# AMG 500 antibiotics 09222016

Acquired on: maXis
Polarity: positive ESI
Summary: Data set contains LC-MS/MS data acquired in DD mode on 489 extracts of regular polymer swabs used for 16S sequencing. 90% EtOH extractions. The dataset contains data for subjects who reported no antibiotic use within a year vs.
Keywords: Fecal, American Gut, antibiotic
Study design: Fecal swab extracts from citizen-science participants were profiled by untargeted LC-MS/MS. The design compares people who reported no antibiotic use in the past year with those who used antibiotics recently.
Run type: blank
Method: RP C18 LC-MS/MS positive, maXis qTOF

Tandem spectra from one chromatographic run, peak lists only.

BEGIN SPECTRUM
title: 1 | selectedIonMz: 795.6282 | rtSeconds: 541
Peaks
99.0805 ... 2, 108.0864 ... 2, 117.0907 ... 3, 175.1367 ... 2
233.1722 ... 2, 283.2650 ... 2, 284.2623 ... 2, 311.2936 ... 3
793.4781 ... 2, 795.6322 ... 100
END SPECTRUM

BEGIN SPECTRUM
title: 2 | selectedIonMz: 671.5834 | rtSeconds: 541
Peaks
87.0463 ... 2, 255.2309 ... 11, 256.2359 ... 4, 283.1886 ... 2
283.2626 ... 100, 284.2670 ... 20, 285.2744 ... 2, 311.2955 ... 17
312.2964 ... 3, 441.3751 ... 2
END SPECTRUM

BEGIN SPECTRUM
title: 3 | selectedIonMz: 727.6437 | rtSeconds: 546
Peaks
108.0843 ... 2, 175.1341 ... 3, 269.2452 ... 3, 283.2645 ... 9
309.2797 ... 16, 310.2814 ... 10, 311.2943 ... 100, 312.2963 ... 19
724.5724 ... 2, 725.5905 ... 3
END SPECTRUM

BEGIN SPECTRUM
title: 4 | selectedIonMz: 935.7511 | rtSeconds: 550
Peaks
117.0916 ... 2, 283.2634 ... 100, 284.2673 ... 18, 311.2938 ... 78
312.3001 ... 19, 313.3040 ... 4, 327.2791 ... 2, 339.3231 ... 3
415.3465 ... 3, 875.7263 ... 2
END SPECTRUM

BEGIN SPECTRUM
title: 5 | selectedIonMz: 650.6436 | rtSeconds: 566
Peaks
147.1178 ... 12, 264.2679 ... 100, 265.2715 ... 17, 282.2828 ... 12
291.1140 ... 12, 348.1768 ... 10, 632.6366 ... 50, 633.6339 ... 22
647.4517 ... 40, 648.4612 ... 26
END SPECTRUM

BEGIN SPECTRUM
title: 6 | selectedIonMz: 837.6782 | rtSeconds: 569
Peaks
156.1016 ... 1, 283.2628 ... 1, 284.2654 ... 1, 311.2939 ... 4
312.2962 ... 4, 833.7202 ... 1, 834.7464 ... 1, 837.6789 ... 100
END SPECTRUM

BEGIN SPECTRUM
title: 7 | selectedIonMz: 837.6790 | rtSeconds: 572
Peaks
311.2977 ... 1, 312.2972 ... 1, 553.4117 ... 1, 834.7341 ... 1
837.6797 ... 100
END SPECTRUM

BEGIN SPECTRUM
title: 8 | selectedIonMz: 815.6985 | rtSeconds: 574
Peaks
85.1013 ... 1, 283.2635 ... 2, 309.2757 ... 1, 311.2953 ... 100
312.2977 ... 21, 313.2986 ... 1, 811.5067 ... 2, 811.6578 ... 39
812.6628 ... 18, 813.6684 ... 4
END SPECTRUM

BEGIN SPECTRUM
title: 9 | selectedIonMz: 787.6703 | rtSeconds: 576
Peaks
97.0678 ... 1, 117.0928 ... 2, 179.1848 ... 2, 283.2654 ... 92
284.2685 ... 22, 285.2664 ... 2, 311.2954 ... 100, 312.2979 ... 18
313.3044 ... 3, 784.6566 ... 2
END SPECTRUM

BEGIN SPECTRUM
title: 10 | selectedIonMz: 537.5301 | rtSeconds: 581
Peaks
189.1648 ... 4, 254.2414 ... 3, 281.2926 ... 36, 282.2787 ... 100
283.2805 ... 15, 284.2809 ... 3, 297.7764 ... 3, 299.3029 ... 57
300.3110 ... 7, 537.5283 ... 37
END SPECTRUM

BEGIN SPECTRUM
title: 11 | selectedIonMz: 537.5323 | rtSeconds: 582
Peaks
128.0606 ... 2, 256.2652 ... 2, 281.2936 ... 35, 282.0268 ... 2
282.2763 ... 100, 283.2833 ... 9, 299.3051 ... 75, 300.3074 ... 14
310.3106 ... 5, 537.5306 ... 52
END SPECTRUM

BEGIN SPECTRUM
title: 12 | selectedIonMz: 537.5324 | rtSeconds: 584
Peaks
95.0876 ... 3, 123.1158 ... 4, 147.1212 ... 3, 281.2929 ... 41
282.2792 ... 100, 283.2805 ... 21, 284.2823 ... 3, 299.3033 ... 52
300.3070 ... 9, 537.5321 ... 49
END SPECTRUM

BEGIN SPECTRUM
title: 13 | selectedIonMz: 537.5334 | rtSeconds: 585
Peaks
166.0939 ... 4, 254.2491 ... 5, 281.2092 ... 4, 281.2941 ... 39
282.2788 ... 100, 283.2790 ... 14, 299.3029 ... 74, 300.3066 ... 11
345.2804 ... 4, 537.5284 ... 47
END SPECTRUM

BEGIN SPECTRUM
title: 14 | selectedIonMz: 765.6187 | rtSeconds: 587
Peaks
105.0676 ... 1, 135.1206 ... 1, 147.1130 ... 1, 284.2605 ... 1
312.3022 ... 2, 455.3445 ... 1, 693.6274 ... 1, 716.1609 ... 1
763.0714 ... 1, 765.6220 ... 100
END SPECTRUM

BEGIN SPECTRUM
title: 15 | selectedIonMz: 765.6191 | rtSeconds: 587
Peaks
115.0734 ... 1, 137.1357 ... 1, 241.0641 ... 1, 283.2634 ... 1
312.3038 ... 2, 488.3818 ... 1, 509.4012 ... 1, 761.6108 ... 1
764.0739 ... 1, 765.6193 ... 100
END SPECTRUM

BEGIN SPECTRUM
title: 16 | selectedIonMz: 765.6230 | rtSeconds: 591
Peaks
155.1036 ... 1, 283.2696 ... 1, 285.2727 ... 1, 309.2812 ... 1
481.3413 ... 1, 679.8538 ... 1, 694.8908 ... 1, 762.6809 ... 1
763.3671 ... 1, 765.6237 ... 100
END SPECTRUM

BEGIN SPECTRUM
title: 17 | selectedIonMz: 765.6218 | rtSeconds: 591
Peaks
93.0715 ... 1, 189.1084 ... 1, 216.7694 ... 1, 283.2656 ... 1
284.2641 ... 1, 312.3042 ... 1, 652.5436 ... 1, 716.0934 ... 1
763.4773 ... 1, 765.6224 ... 100
END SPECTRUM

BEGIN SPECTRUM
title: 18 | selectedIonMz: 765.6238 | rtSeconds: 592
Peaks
283.2569 ... 1, 284.2612 ... 1, 481.3512 ... 1, 651.0787 ... 1
763.0516 ... 1, 763.6000 ... 1, 764.0887 ... 1, 765.6224 ... 100
END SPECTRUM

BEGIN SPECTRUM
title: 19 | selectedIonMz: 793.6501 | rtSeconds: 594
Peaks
215.0709 ... 1, 283.2649 ... 1, 311.2987 ... 1, 312.3015 ... 1
509.3810 ... 1, 579.5573 ... 1, 789.6985 ... 1, 791.5432 ... 1
791.6441 ... 2, 793.6516 ... 100
END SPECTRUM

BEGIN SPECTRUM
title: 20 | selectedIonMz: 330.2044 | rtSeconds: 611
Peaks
98.0643 ... 11, 124.0869 ... 76, 148.0872 ... 30, 165.1153 ... 90
166.1060 ... 17, 195.8943 ... 13, 207.1228 ... 100, 220.8836 ... 11
221.1020 ... 14, 230.1408 ... 11
END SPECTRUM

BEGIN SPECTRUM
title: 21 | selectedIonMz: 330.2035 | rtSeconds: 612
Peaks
124.0874 ... 100, 125.0915 ... 14, 148.0885 ... 30, 165.1123 ... 39
174.1318 ... 17, 203.8828 ... 19, 206.1371 ... 13, 207.1244 ... 63
259.1259 ... 14, 272.1492 ... 13
END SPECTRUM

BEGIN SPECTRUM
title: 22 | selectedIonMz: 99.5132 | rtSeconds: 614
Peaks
87.0046 ... 13, 88.0040 ... 13, 88.0242 ... 6, 94.9426 ... 4
95.9458 ... 6, 95.9802 ... 6, 96.0106 ... 12, 97.0107 ... 100
98.0068 ... 14
END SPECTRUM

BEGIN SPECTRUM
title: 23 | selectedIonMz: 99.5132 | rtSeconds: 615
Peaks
74.9370 ... 2, 79.0001 ... 2, 83.9982 ... 3, 87.0048 ... 4
88.0047 ... 22, 88.0292 ... 2, 89.0077 ... 3, 96.0101 ... 4
97.0109 ... 100, 98.0082 ... 9
END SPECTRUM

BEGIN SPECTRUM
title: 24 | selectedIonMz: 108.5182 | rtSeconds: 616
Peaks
84.0085 ... 31, 87.0008 ... 37, 88.0046 ... 37, 95.0197 ... 37
96.0116 ... 61, 97.0105 ... 72, 98.0133 ... 100, 106.0154 ... 83
107.0176 ... 90
END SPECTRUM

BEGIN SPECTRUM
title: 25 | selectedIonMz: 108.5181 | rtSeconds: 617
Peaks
85.0082 ... 28, 86.0071 ... 13, 87.0043 ... 29, 88.0016 ... 13
96.0106 ... 100, 97.0110 ... 54, 97.9514 ... 15, 98.0138 ... 42
98.9393 ... 12, 106.0158 ... 55
END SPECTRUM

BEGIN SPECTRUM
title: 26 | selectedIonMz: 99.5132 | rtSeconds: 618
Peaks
78.0006 ... 5, 78.9995 ... 3, 87.0051 ... 59, 87.0429 ... 1
88.0057 ... 17, 89.0031 ... 4, 90.9473 ... 7, 96.0104 ... 70
97.0104 ... 100, 98.0091 ... 11
END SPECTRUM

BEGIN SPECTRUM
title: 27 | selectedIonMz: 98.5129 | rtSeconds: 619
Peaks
77.9998 ... 8, 84.9480 ... 11, 87.0048 ... 100, 88.0056 ... 30
90.9469 ... 8, 95.0136 ... 27, 96.0102 ... 77, 97.0124 ... 44
END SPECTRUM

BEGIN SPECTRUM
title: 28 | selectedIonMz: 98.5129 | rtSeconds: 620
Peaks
78.0014 ... 12, 84.0050 ... 5, 86.0092 ... 9, 87.0055 ... 100
88.0063 ... 9, 89.9495 ... 3, 90.9493 ... 11, 95.0107 ... 8
96.0106 ... 76, 97.0115 ... 40
END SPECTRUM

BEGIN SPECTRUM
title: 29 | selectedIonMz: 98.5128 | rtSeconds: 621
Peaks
78.0008 ... 5, 86.0071 ... 20, 87.0055 ... 85, 88.0061 ... 8
88.9529 ... 5, 89.0024 ... 7, 90.9481 ... 6, 95.0136 ... 17
96.0112 ... 100, 97.0096 ... 35
END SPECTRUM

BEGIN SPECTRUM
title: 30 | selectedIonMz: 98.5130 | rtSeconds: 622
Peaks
86.0071 ... 24, 87.0056 ... 83, 90.9486 ... 13, 95.0133 ... 19
96.0104 ... 100
END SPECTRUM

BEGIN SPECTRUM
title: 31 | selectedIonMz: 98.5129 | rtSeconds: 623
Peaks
87.0054 ... 68, 87.1020 ... 9, 90.9480 ... 18, 92.9506 ... 5
95.0116 ... 17, 96.0103 ... 100, 97.0117 ... 16
END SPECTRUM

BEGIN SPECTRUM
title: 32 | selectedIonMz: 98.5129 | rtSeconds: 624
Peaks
78.0022 ... 9, 86.0064 ... 7, 87.0060 ... 98, 87.0440 ... 3
88.0097 ... 12, 90.9487 ... 9, 95.0122 ... 6, 96.0103 ... 100
END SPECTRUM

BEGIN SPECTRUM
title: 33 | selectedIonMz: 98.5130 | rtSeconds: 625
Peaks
78.0000 ... 8, 78.9985 ... 7, 87.0056 ... 69, 87.0503 ... 2
95.0135 ... 14, 96.0106 ... 100, 96.1229 ... 4
END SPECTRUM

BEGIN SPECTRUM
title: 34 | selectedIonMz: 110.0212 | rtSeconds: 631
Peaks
77.9987 ... 10, 86.0075 ... 14, 86.9847 ... 9, 87.0059 ... 100
95.0081 ... 14, 96.0105 ... 97, 99.0107 ... 18, 99.9470 ... 7
105.0143 ... 17, 106.0168 ... 11
END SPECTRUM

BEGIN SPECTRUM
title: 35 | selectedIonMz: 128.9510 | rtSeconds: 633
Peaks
86.9615 ... 22, 96.9605 ... 15, 114.9700 ... 100, 119.0019 ... 22
124.9660 ... 16, 128.9519 ... 61
END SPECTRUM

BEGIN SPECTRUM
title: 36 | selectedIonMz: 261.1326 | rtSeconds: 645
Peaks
74.9504 ... 9, 85.0311 ... 10, 159.9693 ... 12, 177.1146 ... 10
198.1853 ... 11, 214.9282 ... 7, 225.9328 ... 8, 231.9298 ... 10
236.9926 ... 9, 261.1315 ... 100
END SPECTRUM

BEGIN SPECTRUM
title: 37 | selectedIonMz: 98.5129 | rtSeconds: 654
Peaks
74.9559 ... 5, 78.0009 ... 10, 86.0035 ... 9, 87.0054 ... 100
89.0098 ... 7, 96.0095 ... 71
END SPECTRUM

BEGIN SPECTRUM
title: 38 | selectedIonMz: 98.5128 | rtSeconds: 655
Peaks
83.0014 ... 18, 86.0072 ... 25, 87.0051 ... 100, 90.9485 ... 29
91.0841 ... 5, 96.0087 ... 49
END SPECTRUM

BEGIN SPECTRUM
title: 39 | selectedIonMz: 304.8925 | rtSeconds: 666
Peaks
127.8638 ... 23, 177.8665 ... 25, 180.8877 ... 33, 213.8865 ... 23
215.9005 ... 39, 226.8939 ... 100, 253.8811 ... 90, 276.9000 ... 40
281.9171 ... 25, 303.1522 ... 27
END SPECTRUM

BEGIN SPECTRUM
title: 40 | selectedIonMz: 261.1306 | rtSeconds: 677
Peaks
83.9313 ... 12, 102.0505 ... 10, 123.0497 ... 11, 144.9769 ... 8
149.9465 ... 9, 191.0574 ... 8, 236.8864 ... 4, 237.9394 ... 13
238.9312 ... 8, 261.1336 ... 100
END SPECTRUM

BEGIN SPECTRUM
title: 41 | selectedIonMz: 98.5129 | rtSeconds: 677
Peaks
86.0077 ... 12, 86.1087 ... 18, 87.0038 ... 74, 95.0087 ... 12
96.0112 ... 100
END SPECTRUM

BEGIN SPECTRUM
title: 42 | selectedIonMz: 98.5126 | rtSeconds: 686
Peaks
78.0002 ... 26, 87.0081 ... 68, 94.9589 ... 13, 96.0103 ... 100
END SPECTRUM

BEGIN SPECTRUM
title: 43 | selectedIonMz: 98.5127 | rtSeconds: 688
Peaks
87.0068 ... 100, 90.9481 ... 7, 95.0119 ... 14, 96.0103 ... 18
END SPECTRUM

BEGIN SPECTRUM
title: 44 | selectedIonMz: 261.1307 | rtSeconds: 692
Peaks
139.9362 ... 8, 155.0862 ... 8, 200.8638 ... 6, 202.1085 ... 8
213.9744 ... 10, 214.1222 ... 6, 232.2514 ... 8, 261.1318 ... 100
END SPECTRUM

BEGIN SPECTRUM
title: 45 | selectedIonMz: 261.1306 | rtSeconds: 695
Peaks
219.9348 ... 4, 237.9559 ... 12, 244.0400 ... 4, 259.1159 ... 17
261.1323 ... 100
END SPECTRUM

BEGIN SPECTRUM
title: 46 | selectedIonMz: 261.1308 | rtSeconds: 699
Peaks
157.1011 ... 7, 208.8887 ... 7, 231.9007 ... 12, 236.8739 ... 10
261.1294 ... 100
END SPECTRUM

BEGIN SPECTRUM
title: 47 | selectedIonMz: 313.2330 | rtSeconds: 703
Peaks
89.0641 ... 12, 179.0839 ... 9, 187.1072 ... 10, 191.1830 ... 9
203.1198 ... 15, 209.1365 ... 12, 227.1788 ... 11, 249.8607 ... 10
293.2122 ... 11, 313.2356 ... 100
END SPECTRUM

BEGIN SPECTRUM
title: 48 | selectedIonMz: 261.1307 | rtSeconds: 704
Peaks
112.0897 ... 12, 199.1691 ... 7, 249.9108 ... 12, 259.1170 ... 5
261.1287 ... 100
END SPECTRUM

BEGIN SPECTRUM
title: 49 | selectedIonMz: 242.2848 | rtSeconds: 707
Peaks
119.0876 ... 10, 226.2210 ... 6, 242.2881 ... 100
END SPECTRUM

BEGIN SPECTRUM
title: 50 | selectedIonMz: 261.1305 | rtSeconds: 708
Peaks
219.8698 ... 5, 259.1075 ... 13, 261.1302 ... 100
END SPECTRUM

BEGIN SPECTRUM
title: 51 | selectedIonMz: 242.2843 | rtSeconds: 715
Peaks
85.1025 ... 38, 242.2831 ... 100
END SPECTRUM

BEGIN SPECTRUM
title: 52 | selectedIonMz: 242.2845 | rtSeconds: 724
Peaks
85.1021 ... 12, 162.1026 ... 12, 189.1273 ... 6, 242.2860 ... 100
END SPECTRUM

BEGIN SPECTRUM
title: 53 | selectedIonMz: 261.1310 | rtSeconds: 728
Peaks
109.1013 ... 14, 218.1320 ... 13, 241.2338 ... 9, 250.9085 ... 10
259.1196 ... 8, 261.1306 ... 100
END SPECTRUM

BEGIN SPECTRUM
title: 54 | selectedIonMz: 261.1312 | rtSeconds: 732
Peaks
163.0647 ... 8, 208.8801 ... 10, 218.8554 ... 7, 219.1295 ... 4
254.9459 ... 10, 261.1318 ... 100
END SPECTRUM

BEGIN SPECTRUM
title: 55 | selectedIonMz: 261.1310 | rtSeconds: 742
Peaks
129.0573 ... 100, 154.9316 ... 57, 171.8994 ... 60, 237.0047 ... 55
END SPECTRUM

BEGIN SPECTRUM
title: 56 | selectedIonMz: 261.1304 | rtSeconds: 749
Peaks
213.0817 ... 3, 231.9015 ... 6, 254.8463 ... 4, 261.1295 ... 100
END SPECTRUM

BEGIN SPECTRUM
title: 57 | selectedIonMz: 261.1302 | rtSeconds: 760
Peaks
131.9798 ... 6, 186.9360 ... 8, 205.8811 ... 9, 208.8841 ... 7
218.8760 ... 11, 236.8761 ... 6, 237.9474 ... 7, 249.9062 ... 7
261.1285 ... 100
END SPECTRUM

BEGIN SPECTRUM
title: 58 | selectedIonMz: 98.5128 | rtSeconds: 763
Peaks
78.0016 ... 7, 86.0039 ... 22, 87.0044 ... 77, 90.9475 ... 6
95.0115 ... 21, 96.0105 ... 100
END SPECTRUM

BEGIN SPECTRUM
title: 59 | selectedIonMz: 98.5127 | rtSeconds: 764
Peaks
78.0018 ... 9, 81.0813 ... 13, 86.0058 ... 9, 87.0051 ... 83
87.0498 ... 16, 87.0975 ... 9, 95.0075 ... 10, 95.1110 ... 13
96.0105 ... 100, 97.0095 ... 46
END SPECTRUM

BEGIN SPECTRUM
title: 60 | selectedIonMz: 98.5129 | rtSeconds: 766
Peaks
79.0007 ... 5, 86.0070 ... 21, 86.9466 ... 6, 87.0053 ... 62
88.0016 ... 9, 90.9492 ... 6, 95.0103 ... 7, 96.0096 ... 100
96.1221 ... 2, 97.0090 ... 25
END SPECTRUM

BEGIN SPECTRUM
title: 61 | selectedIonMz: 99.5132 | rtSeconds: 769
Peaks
74.9366 ... 7, 78.0006 ... 6, 79.0011 ... 6, 87.0048 ... 96
87.0775 ... 14, 87.1005 ... 6, 88.0062 ... 25, 89.0032 ... 9
96.0106 ... 100, 97.0104 ... 88
END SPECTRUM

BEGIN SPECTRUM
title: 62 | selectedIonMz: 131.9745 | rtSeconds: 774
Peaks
97.0125 ... 48, 99.0174 ... 35, 99.0584 ... 7, 109.0158 ... 7
110.0108 ... 18, 113.9628 ... 100, 116.0310 ... 8, 131.9762 ... 48
END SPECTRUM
